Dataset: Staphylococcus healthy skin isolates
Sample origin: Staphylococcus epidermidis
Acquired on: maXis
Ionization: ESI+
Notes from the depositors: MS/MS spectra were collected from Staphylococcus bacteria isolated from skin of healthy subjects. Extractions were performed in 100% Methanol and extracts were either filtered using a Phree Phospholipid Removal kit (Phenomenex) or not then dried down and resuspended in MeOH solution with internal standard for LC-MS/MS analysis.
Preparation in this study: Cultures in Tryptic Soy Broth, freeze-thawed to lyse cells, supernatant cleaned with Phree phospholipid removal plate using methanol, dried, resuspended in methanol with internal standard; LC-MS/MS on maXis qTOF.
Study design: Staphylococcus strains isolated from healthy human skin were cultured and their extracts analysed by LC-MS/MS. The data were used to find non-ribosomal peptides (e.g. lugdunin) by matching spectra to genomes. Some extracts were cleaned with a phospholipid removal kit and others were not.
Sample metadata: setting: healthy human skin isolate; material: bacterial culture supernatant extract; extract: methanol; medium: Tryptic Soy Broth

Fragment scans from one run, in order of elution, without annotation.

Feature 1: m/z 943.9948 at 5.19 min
ProductMz,abundance
135.8434,7
169.1399,21
229.1600,17
245.1090,19
245.1310,16
251.1272,17
268.9583,21
270.1022,19
338.0464,15
348.2229,23
399.0362,15
437.1906,22
513.0803,10
523.2288,22
527.2772,18
528.8146,12
530.2009,18
579.2139,15
734.8658,13
736.9492,7
776.6287,10
776.8041,4
788.9936,12
898.8754,9
924.0369,7
943.9960,100

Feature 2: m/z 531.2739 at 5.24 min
ProductMz,abundance
80.9476,16
111.0433,13
118.0900,11
119.0646,30
119.0857,100
120.0891,18
129.0553,10
133.0542,10
135.0787,12
229.1513,24
230.1586,10
263.0533,10
274.1647,10
274.2009,10
277.1203,12
283.1034,14
296.1278,11
305.0736,9
307.1166,17
346.1953,9
398.0245,14
411.0555,11
416.2244,12
471.2041,9
510.2325,10
512.2798,11
515.0035,9
531.2668,10

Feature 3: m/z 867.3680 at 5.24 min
ProductMz,abundance
119.0854,5
187.0130,5
203.1806,4
214.8937,5
295.1910,7
320.8574,5
342.1496,4
344.1549,4
370.7162,4
437.1872,8
438.1924,8
453.1128,11
453.1649,100
453.7210,4
454.0711,6
454.1316,5
454.1740,24
455.1573,11
456.1893,4
457.1841,5
459.2393,5
497.1538,6
510.2306,8
514.2224,4
636.9941,6
683.1187,5
735.3476,4
796.4478,4

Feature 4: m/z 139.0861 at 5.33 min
ProductMz,abundance
93.0251,5
96.0681,16
120.0427,18
121.0594,21
121.0787,20
127.0794,5
139.0833,100

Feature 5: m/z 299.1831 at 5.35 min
ProductMz,abundance
123.1180,31
128.1215,16
155.1416,13
166.1643,11
219.1789,14
229.0538,11
239.2361,12
253.1765,15
253.1958,8
265.2118,14
279.2300,14
299.1835,100

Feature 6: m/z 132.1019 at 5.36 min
ProductMz,abundance
86.0781,8
86.0967,39
113.9580,11
122.0149,13
132.0993,100

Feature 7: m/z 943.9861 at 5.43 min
ProductMz,abundance
129.0533,14
318.0482,6
330.1644,10
339.0839,10
344.1257,7
360.7688,9
364.8275,15
386.2394,8
390.8556,6
420.2589,10
449.8753,8
455.2510,9
458.7975,5
481.9924,8
505.2116,10
571.6396,8
579.8696,9
593.0018,7
616.0494,11
620.2756,5
651.0263,8
694.1303,14
744.9103,11
808.9758,7
827.3815,9
837.4814,14
904.0488,6
943.9985,100

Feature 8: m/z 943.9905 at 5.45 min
ProductMz,abundance
181.0785,17
221.0530,18
241.1040,10
279.0974,11
292.8464,16
337.1418,15
355.7793,14
393.1591,12
439.1220,6
441.3670,6
453.2127,7
484.2093,10
493.8261,14
525.7776,6
544.1456,17
544.2310,15
583.9854,19
639.8931,9
660.6140,8
664.3399,10
689.9293,15
732.9825,11
773.0425,10
773.2529,11
774.7449,10
910.1132,7
941.0685,10
944.0009,100

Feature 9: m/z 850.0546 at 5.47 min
ProductMz,abundance
177.0459,13
198.0943,11
212.9132,9
228.9118,12
230.1142,11
248.9088,10
256.9077,11
258.9531,8
267.9551,9
300.1959,9
320.9215,10
322.9446,9
338.0912,9
388.9847,9
451.9513,12
489.1129,9
515.9647,14
523.8995,9
543.9757,12
601.9459,9
644.0071,8
675.9958,19
807.9113,15
808.0040,100
809.0007,9
809.0474,8
810.0082,8
850.0562,21

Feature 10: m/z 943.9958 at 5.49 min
ProductMz,abundance
212.0832,86
230.1164,73
233.0813,49
288.0712,63
325.8285,24
424.9578,100
452.7230,30
465.9485,30
588.9938,54
630.0969,26
643.2504,60
668.7952,27
697.9565,40
701.5408,81
746.2234,31
758.0279,66
834.3085,39
848.3203,37
864.6562,46

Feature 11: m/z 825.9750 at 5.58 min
ProductMz,abundance
159.0704,25
230.1167,18
232.1853,19
233.1102,18
243.8999,19
259.9512,15
261.8965,14
263.9090,11
265.8923,19
267.0991,22
274.9210,13
312.0731,27
313.0013,11
372.1694,23
377.9212,20
385.1783,19
455.2329,12
491.7899,16
542.2297,17
561.5544,13
581.9370,12
616.0057,14
634.9820,17
662.2046,19
725.3920,19
789.9979,14
793.2729,23
825.9674,100

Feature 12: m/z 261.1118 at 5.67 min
ProductMz,abundance
164.9308,74
189.0955,72
199.2107,69
224.0135,85
259.1221,64
259.2779,100

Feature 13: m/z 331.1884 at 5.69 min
ProductMz,abundance
86.1011,14
120.9663,6
130.0491,11
164.9237,10
169.1519,9
203.0337,5
255.2269,18
256.2321,8
260.1211,7
268.1613,7
296.0679,8
307.0723,5
315.2459,7
323.0031,7
329.1488,12
329.2380,11
331.1906,100

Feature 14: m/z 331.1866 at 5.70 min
ProductMz,abundance
85.0338,97
207.2105,100
215.1113,71
237.1816,64
261.1219,90
263.9785,61
271.0658,64
274.8665,29
283.9295,66
308.9004,54
329.2852,49

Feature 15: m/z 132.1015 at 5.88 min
ProductMz,abundance
86.0970,32
121.9722,7
132.1039,100

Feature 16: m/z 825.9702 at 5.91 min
ProductMz,abundance
181.1009,9
227.1021,10
245.8969,23
246.1065,12
259.0814,11
261.9055,9
272.9456,10
306.7603,9
318.7387,9
323.9277,8
324.1005,13
325.1867,8
335.9049,19
346.9913,12
354.9025,10
378.8965,11
419.8528,10
446.9816,12
459.9361,11
462.0022,10
469.9144,9
543.1415,9
545.0148,12
561.9415,10
581.9300,12
603.9716,9
648.3109,14
825.9756,100

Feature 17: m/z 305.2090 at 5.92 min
ProductMz,abundance
211.1247,11
212.2328,22
305.2108,100

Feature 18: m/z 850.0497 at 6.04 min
ProductMz,abundance
154.9940,10
245.9324,9
248.9075,10
258.9682,7
259.9808,8
287.9972,11
299.9192,8
311.1622,10
327.9782,12
339.9198,9
341.1288,7
357.9455,9
359.9587,11
451.9390,9
473.0513,9
479.1841,12
515.9466,11
543.9555,16
568.1475,11
573.9745,10
605.5052,9
644.0342,12
655.9912,10
689.2144,8
807.6514,8
807.9926,100
809.0011,25
850.0516,64

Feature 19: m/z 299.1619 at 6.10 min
ProductMz,abundance
197.1294,89
228.8789,62
239.2234,70
242.2816,91
243.2033,80
254.9453,61
257.2362,100
282.2765,61
289.1375,91
297.2018,79
297.2496,86

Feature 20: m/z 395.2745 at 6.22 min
ProductMz,abundance
148.0598,6
198.8582,4
211.1436,6
328.7714,7
330.0815,6
331.1882,6
371.8872,8
373.0757,13
381.4123,8
395.2698,100

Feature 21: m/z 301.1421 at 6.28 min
ProductMz,abundance
211.0472,59
258.2492,63
260.1199,66
299.1254,100
299.1789,86

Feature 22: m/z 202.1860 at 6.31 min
ProductMz,abundance
97.0634,58
156.1025,77
177.1483,100

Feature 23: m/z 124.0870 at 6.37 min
ProductMz,abundance
115.9717,12
124.0871,100

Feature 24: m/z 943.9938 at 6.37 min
ProductMz,abundance
230.1203,18
251.1333,14
260.8275,8
281.8302,11
287.9189,12
298.8193,7
328.8463,10
454.1680,4
463.1433,9
464.0930,13
510.0227,11
515.1725,17
541.1769,8
567.9835,11
646.9775,7
718.3484,13
718.9257,6
738.3766,9
777.3548,8
834.4991,13
909.8743,16
922.0297,6
943.9901,100

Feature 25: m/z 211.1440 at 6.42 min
ProductMz,abundance
95.0825,11
98.0596,12
114.0833,8
169.1004,7
211.1407,100

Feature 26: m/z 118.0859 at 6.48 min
ProductMz,abundance
117.0656,16
117.9462,16
117.9594,9
118.0860,100
118.1232,13

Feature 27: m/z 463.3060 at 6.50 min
ProductMz,abundance
164.9273,11
170.0880,17
199.0908,18
284.8703,9
346.2326,14
408.1432,13
425.3677,6
427.2018,8
429.0411,14
459.4100,7
461.1580,12
463.2999,100

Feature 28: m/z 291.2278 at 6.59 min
ProductMz,abundance
233.8052,5
289.1725,9
291.2287,100

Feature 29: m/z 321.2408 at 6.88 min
ProductMz,abundance
119.0313,100
120.0845,53
161.0981,55
319.1328,61
319.1627,71

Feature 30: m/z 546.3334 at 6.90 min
ProductMz,abundance
183.0794,5
243.8577,5
263.0550,10
264.0321,8
277.1085,7
292.9507,10
297.1281,6
317.2060,5
319.0527,10
319.1090,39
320.1133,15
321.1086,7
375.1692,100
376.1652,18
425.2922,11
431.2390,70
432.1916,7
432.2350,8
455.1004,9
481.1644,7
487.0167,7
487.1108,11
487.2557,31
487.2930,100
488.2377,9
488.2952,40
489.2093,6
489.2902,7

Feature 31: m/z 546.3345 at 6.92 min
ProductMz,abundance
118.0839,16
252.2941,6
263.0436,22
264.0490,16
281.2428,7
319.0431,16
319.1110,38
333.0448,15
353.2950,12
375.1004,15
375.1689,87
376.1696,15
377.1625,21
379.3670,7
393.1825,11
425.1860,7
431.2334,56
432.1837,12
432.2364,12
433.2377,14
487.2108,15
487.2916,100
488.3026,31
488.9875,5
489.5934,5
489.6515,6
505.3068,11
509.2851,21

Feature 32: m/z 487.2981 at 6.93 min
ProductMz,abundance
121.0985,4
189.0957,5
241.0987,6
262.9900,5
263.0510,33
284.1661,5
294.2104,4
295.8469,7
305.1656,7
319.0338,5
319.1075,28
320.1118,6
327.1732,7
338.1133,5
375.1710,61
376.1568,15
376.1890,10
378.2458,6
405.3587,7
431.2370,89
432.1486,6
432.1892,7
432.2365,43
433.2306,9
434.0090,5
472.2540,5
485.2579,7
487.3036,100

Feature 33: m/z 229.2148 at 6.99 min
ProductMz,abundance
85.0974,4
86.0975,5
89.0388,5
95.0787,2
103.0754,18
117.0879,7
143.9725,6
175.1252,4
181.0945,4
186.9841,4
191.1837,5
229.2144,100

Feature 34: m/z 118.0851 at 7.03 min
ProductMz,abundance
117.0603,12
117.9563,12
118.0868,100

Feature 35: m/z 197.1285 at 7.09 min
ProductMz,abundance
124.1188,4
169.1329,13
170.1308,5
197.1311,100

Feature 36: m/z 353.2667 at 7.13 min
ProductMz,abundance
195.1054,60
211.1860,79
297.1823,77
313.2705,89
313.3038,100
331.2831,71

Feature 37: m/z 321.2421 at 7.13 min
ProductMz,abundance
163.0885,38
184.0679,9
262.9464,10
280.1632,25
321.2465,100

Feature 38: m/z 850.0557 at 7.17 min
ProductMz,abundance
155.9904,14
204.1343,24
236.9606,17
242.8910,14
308.9646,14
309.1391,21
319.8991,24
338.9093,13
342.8337,18
343.7990,15
371.2644,16
411.9121,15
451.9706,12
497.3008,20
500.9692,17
523.9568,19
537.2255,20
543.8982,17
543.9651,13
601.9611,14
639.3209,14
655.9749,17
677.9926,14
807.8290,13
807.9548,46
808.0252,100
809.0088,52
810.0161,14

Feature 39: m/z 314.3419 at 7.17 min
ProductMz,abundance
95.0895,11
109.0408,16
154.8379,6
199.0159,16
211.2017,17
251.1315,13
314.3421,100

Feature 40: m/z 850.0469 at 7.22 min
ProductMz,abundance
257.1327,11
258.9663,13
291.2073,21
295.1859,18
313.2017,18
313.2726,22
329.1677,13
332.2178,13
344.9184,11
347.1883,11
353.2810,15
369.2268,11
369.9369,10
375.1917,11
387.2310,16
402.2253,14
451.9322,15
477.2448,15
483.9786,17
516.3912,17
625.4378,13
645.9282,16
675.9957,14
807.7454,12
808.0127,100
809.0004,19
846.6406,28
850.0543,72

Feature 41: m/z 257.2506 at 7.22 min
ProductMz,abundance
83.0872,79
89.0579,100
109.0933,62
129.0510,58
135.1124,43
154.0846,54
163.1440,55
189.9947,76
209.9971,70
220.2164,76
227.2102,66
254.7899,50

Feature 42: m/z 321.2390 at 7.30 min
ProductMz,abundance
108.9746,6
265.1039,6
319.2671,7
321.2347,100

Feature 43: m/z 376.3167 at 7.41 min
ProductMz,abundance
311.2941,5
376.3175,100

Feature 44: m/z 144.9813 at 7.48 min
ProductMz,abundance
121.9648,81
144.9815,100

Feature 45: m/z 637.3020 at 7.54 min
ProductMz,abundance
164.9335,6
187.0164,6
238.7905,8
261.9977,5
337.0208,12
350.1450,7
363.1891,11
378.0471,12
393.0876,20
394.0909,8
413.0085,7
414.0633,11
461.9989,2
469.1341,7
481.0988,7
515.3810,3
517.3098,16
525.1613,20
525.2005,4
526.1804,11
527.2087,6
578.1846,3
580.7650,3
581.2416,44
582.2402,21
597.3901,5
637.3049,100

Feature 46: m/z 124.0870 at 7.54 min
ProductMz,abundance
93.9347,4
97.0775,17
124.0858,100

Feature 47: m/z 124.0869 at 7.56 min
ProductMz,abundance
115.9068,13
124.0884,100

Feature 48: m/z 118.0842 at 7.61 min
ProductMz,abundance
118.0554,20
118.0846,100

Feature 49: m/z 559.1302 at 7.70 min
ProductMz,abundance
153.0545,7
184.8854,7
200.8574,6
217.1237,7
223.0733,6
224.0603,9
225.0608,16
253.9678,8
287.0112,6
289.0038,4
292.2538,6
297.0930,8
298.9952,4
299.0469,6
356.0717,4
357.0662,6
358.0392,6
371.1050,3
372.1205,9
373.0790,14
374.0690,4
376.0948,6
430.0515,5
432.0621,4
506.1259,4
548.8568,6
553.9825,4
559.1321,100

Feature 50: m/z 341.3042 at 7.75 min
ProductMz,abundance
95.0681,61
97.0950,60
109.1010,100
124.1227,47
149.1320,57
191.1758,81
194.1488,56
267.2573,40
267.2749,36
285.2740,49
307.2970,43
325.3250,33
333.7228,26
339.1508,42
339.3070,47

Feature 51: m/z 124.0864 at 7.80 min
ProductMz,abundance
122.9771,5
123.0903,11
123.9615,5
124.0452,5
124.0579,4
124.0863,100
